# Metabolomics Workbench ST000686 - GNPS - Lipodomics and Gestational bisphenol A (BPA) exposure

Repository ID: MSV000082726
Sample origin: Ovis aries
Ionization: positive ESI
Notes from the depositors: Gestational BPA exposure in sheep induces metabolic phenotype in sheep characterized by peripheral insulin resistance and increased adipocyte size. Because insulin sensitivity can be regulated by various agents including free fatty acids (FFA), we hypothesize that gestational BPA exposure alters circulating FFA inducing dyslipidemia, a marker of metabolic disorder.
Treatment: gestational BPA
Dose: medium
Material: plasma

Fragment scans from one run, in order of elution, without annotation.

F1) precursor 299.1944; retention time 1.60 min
57.0747;3
69.0712;5
96.9535;3
109.0999;6
113.0581;6
130.9397;39
153.0173;11
177.1115;5
186.9992;40
189.1603;7
197.1270;7
243.0636;15
281.2156;2
281.2440;7
299.1955;100

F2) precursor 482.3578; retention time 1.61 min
71.0733;1
86.0962;1
104.1087;13
124.9983;1
133.0860;1
166.0621;1
170.0591;1
184.0714;8
195.1150;1
283.1744;2
383.3127;1
464.3150;1
465.2774;2
465.3760;4
480.8211;2
482.3579;100

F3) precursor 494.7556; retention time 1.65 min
59.0695;6
88.1106;5
88.1151;14
183.0384;11
183.0441;21
184.0725;29
228.9991;40
327.1995;52
375.1836;100
435.1667;76
435.1903;8
435.2359;22
435.2816;5
453.2027;6
473.3305;17
477.3907;17
478.2205;63

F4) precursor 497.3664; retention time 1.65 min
86.0978;4
104.1082;26
105.1113;8
125.0001;7
184.0738;100
185.0765;37
314.2778;7
479.3332;48
495.7494;4

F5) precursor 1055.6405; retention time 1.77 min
104.1084;1
475.2229;1
501.2371;2
522.3525;1
534.2958;12
536.3686;1
544.3356;1
545.3424;1
546.3381;1
560.3088;13
1052.2566;1
1055.6406;100

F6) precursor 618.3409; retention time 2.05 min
88.0767;22
88.1131;73
119.0857;38
133.0646;9
263.1269;14
307.1171;6
397.2001;16
411.1794;8
531.2730;100

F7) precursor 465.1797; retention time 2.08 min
89.0607;4
112.9987;5
117.0101;7
133.0840;6
147.0214;7
165.0291;4
177.1117;2
195.0406;11
213.0517;34
259.0116;44
283.1737;19
345.2082;7
405.1922;2
409.1130;5
433.3040;5
443.3376;6
465.1778;100

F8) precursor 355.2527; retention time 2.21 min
295.1927;100
313.2033;42

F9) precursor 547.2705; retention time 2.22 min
146.9810;30
341.3040;10
342.3073;36
487.2782;15
488.2817;100
547.2688;13

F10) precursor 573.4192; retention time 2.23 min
184.0738;2
453.1806;25
471.1932;12
513.2356;1
532.1739;3
543.3605;3
573.4132;100

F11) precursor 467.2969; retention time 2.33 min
133.0928;1
133.1026;1
135.1202;1
239.1470;1
267.1431;1
306.2304;1
324.2418;1
327.2290;3
351.2411;1
365.2605;1
389.2997;1
389.3395;4
407.2047;7
407.2781;2
407.3168;1
407.3529;2
417.3368;1
431.3639;1
435.3517;1
449.3320;7
450.3769;3
467.2956;100

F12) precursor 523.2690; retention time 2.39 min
59.0614;16
104.1054;13
184.0723;75
185.0746;13
235.1455;6
327.2028;10
403.2120;100
421.2213;6
463.2220;17
481.2336;9
505.3442;21
506.3613;12
523.2697;58

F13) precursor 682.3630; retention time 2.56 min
525.1775;3
581.2403;12
622.3353;2
637.3029;20
659.2875;3
682.3611;100

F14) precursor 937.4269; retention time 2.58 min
301.1395;46
637.3007;8
638.3059;7
659.2834;100
937.4341;87

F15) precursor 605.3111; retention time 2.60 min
74.0984;3
74.1037;1
301.1392;2
301.1461;1
321.2112;4
322.2102;3
323.2174;1
327.2238;7
459.2181;2
465.2319;1
487.2810;2
488.2837;10
489.3598;1
544.1843;2
545.2269;1
547.3553;21
603.3517;2
605.3163;100

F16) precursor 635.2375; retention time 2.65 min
184.0729;6
337.1528;4
361.1464;6
436.2199;8
477.3090;7
523.1725;11
525.1801;4
534.2805;5
553.2523;100
579.2349;30
581.2405;39

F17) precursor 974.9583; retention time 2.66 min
581.2411;14
637.3048;100
638.3085;20
654.3304;15
659.2861;78
660.2896;13
974.9575;61

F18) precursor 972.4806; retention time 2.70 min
581.2412;15
637.3045;100
638.3078;20
654.3304;21
655.3345;5
972.4794;12

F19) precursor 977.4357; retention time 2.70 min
659.2862;100
660.2899;18
977.4356;63

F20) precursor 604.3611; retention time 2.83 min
74.0978;34
88.1149;2
119.0845;3
263.1254;2
325.2715;3
326.2791;3
487.2816;5
501.1869;3
531.2676;6
546.3526;13
604.3609;100

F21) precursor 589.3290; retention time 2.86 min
59.0625;33
589.3248;100

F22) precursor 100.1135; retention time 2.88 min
53.0417;5
55.0563;100
83.0866;72
100.1122;36

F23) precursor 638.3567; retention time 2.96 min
100.1119;10
337.0255;9
393.0825;8
394.0869;7
525.1783;4
526.1836;27
539.2580;8
581.2384;14
582.2449;100
638.3577;97

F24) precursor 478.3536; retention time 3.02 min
88.0754;47
88.1122;100
478.3523;43

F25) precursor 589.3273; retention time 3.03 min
59.0623;55
309.2009;4
531.2737;4
589.3263;100

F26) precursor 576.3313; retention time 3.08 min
119.0843;39
133.0632;9
261.1131;5
263.1252;14
307.1127;6
397.2017;14
411.1781;7
531.2738;100
576.3354;87

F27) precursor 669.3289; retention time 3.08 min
181.0260;1
219.1725;2
283.1096;1
310.2162;1
313.1218;4
329.2457;2
369.1807;10
557.2097;10
609.2020;1
609.3117;2
609.3463;2
609.5061;4
613.2689;24
669.3326;100

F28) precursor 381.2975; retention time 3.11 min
57.0745;1
81.0693;1
83.0901;1
102.1288;3
103.1280;1
129.0567;1
151.1086;2
307.2619;1
321.2014;7
321.2786;7
323.2224;17
341.2395;6
349.3024;1
363.3214;9
363.3561;2
364.3064;6
381.2942;100

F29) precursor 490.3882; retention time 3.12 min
83.0952;4
100.1129;60
107.9661;3
149.0246;3
309.2534;3
313.2708;4
323.2547;3
387.2852;3
388.3163;6
391.2977;6
405.2758;12
430.8307;7
455.3340;10
473.3644;3
490.3921;100

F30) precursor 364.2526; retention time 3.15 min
255.2579;6
323.2249;100
328.2924;5
329.2947;36
341.2352;36
347.3054;21
364.2503;9

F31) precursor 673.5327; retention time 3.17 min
329.2415;100
367.2806;18
389.2619;6
673.5323;55

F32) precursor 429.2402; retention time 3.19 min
115.0039;1
177.0428;1
309.2453;5
310.2821;3
328.2177;4
346.2384;2
369.2444;2
369.3082;2
370.3110;2
379.3174;2
394.3424;1
411.3115;2
413.3261;1
429.2380;100

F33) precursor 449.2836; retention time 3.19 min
59.0620;12
104.9913;10
315.2244;5
367.2809;100
389.2624;29
449.2836;25

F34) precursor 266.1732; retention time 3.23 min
122.0310;2
149.0224;24
150.0263;30
192.0728;1
206.0861;2
249.1636;2
266.1724;100

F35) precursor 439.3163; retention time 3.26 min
95.0854;1
169.0283;2
173.0417;1
239.1461;2
240.1513;2
250.1765;1
338.2001;23
338.2243;2
356.2124;6
361.3466;1
376.3188;4
379.2237;6
379.3515;3
389.3389;2
398.2556;3
404.3224;2
407.3410;1
421.2913;1
421.3668;3
422.2730;3
422.3438;3
439.3172;100

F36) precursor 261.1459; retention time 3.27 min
98.9745;100
99.9788;35
116.9863;4
124.1142;17
129.0714;9
140.0047;45
141.0020;27
141.0339;4
158.9958;26
159.0324;24
160.0059;33
160.0345;31

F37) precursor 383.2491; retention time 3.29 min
301.1399;18
323.2245;100
341.2348;38
383.2542;37

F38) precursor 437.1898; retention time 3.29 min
149.0236;16
210.1828;1
217.0503;2
235.0628;4
261.0386;1
295.1886;1
355.2585;1
363.2863;3
377.1262;24
377.3365;3
387.3269;2
391.3187;2
392.2881;4
402.3463;1
403.3207;1
405.3079;5
405.3344;4
419.3570;2
420.3403;3
437.1918;100

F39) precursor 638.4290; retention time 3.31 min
59.0625;10
165.0300;16
241.0599;5
297.1267;9
337.0204;5
338.0267;8
353.1853;30
354.1890;32
393.0853;11
394.0868;13
525.2100;6
526.1837;17
526.2202;20
581.2729;10
582.2447;33
582.2795;100
621.2910;6
636.2520;5
636.3093;4
638.4244;33

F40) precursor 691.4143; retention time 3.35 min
301.1400;32
413.2655;100
691.4221;58

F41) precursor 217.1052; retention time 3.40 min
83.0578;3
98.9742;10
98.9849;4
111.0421;2
155.0692;11
156.9628;4
157.0177;9
173.0808;4
182.0840;5
217.1027;100

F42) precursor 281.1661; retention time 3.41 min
122.0335;5
149.0227;65
150.0261;81
151.0275;100
206.0873;8
207.0897;10
281.1663;12

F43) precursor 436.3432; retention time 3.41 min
74.0947;7
121.0317;4
149.0217;59
167.0319;6
195.1203;3
279.1586;9
391.2827;51
418.3868;5
419.3717;11
427.7747;5
436.3394;100

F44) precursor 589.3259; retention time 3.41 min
59.0621;20
507.2327;1
571.4869;3
589.3264;100

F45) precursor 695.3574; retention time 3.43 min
59.0620;14
580.5415;1
637.3431;5
695.3583;100

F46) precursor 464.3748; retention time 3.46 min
74.0966;100
149.0238;37
149.0379;6
171.1369;26
428.3638;7
464.3769;96

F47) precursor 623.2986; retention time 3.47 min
59.0635;12
540.2562;7
563.2217;29
623.2979;100

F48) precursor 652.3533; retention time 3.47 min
88.0758;7
88.1124;23
565.2461;7
652.3457;100

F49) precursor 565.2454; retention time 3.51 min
159.0821;4
215.1392;3
223.0478;4
223.0577;3
279.1137;17
319.1126;4
335.1778;4
377.0901;6
384.7973;3
453.1195;13
509.1842;49
535.2296;5
565.2444;100

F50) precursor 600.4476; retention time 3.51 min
88.1123;1
104.1065;3
133.0639;4
133.0869;1
177.0898;33
415.2273;4
415.2602;2
453.3585;1
513.2782;2
540.1860;2
541.3266;11
583.4222;1
600.4448;100

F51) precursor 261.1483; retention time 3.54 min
55.0633;4
98.9744;100
99.0055;4
99.9775;39
105.0687;6
116.9839;9
139.9999;47
140.0370;6
141.0039;30
141.0417;5
158.9947;6
159.0317;45
159.9982;6
160.0370;41
177.0435;11
201.0637;8
220.0903;18

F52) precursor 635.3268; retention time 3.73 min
163.1121;2
219.1734;6
223.0482;4
241.1951;3
271.2054;3
279.1089;1
335.1707;4
361.0995;5
467.1393;10
523.1968;20
579.2597;30
594.1498;2
635.3240;100

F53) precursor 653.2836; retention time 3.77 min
219.1711;1
329.0932;3
353.0018;2
354.1886;2
369.1795;2
369.1874;2
409.0601;2
413.2635;2
485.0973;3
524.1970;2
541.1545;15
580.2611;3
593.2272;3
597.2177;25
635.3270;2
636.3284;28
651.2088;2
653.2801;100

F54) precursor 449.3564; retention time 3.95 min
59.0624;45
350.3462;2
375.3194;2
449.3528;100

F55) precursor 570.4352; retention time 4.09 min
133.0637;5
177.0898;73
371.2047;15
413.2645;5
570.4350;100

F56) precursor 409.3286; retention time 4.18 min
121.0271;1
149.0224;15
150.0254;5
167.0346;2
195.1251;2
233.2305;3
348.9906;2
349.2715;2
377.3326;1
391.3292;2
391.3537;5
392.2831;7
392.3427;6
409.3277;100

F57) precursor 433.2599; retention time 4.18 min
81.0710;2
135.0789;2
256.9622;14
282.1469;14
351.2559;10
415.3205;9
416.2135;19
433.2592;100

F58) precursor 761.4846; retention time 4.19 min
179.1098;7
184.0722;15
219.1733;84
314.1133;6
532.2847;12
699.7378;5
743.5399;26
744.4548;7
750.4464;29
761.4829;100

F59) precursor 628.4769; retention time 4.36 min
88.1157;2
133.0643;4
133.0842;2
177.0899;33
415.2305;7
485.3456;3
546.3477;3
569.3578;7
611.4272;7
611.4803;3
628.4752;100

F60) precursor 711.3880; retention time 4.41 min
59.0626;6
651.1580;1
711.3875;100
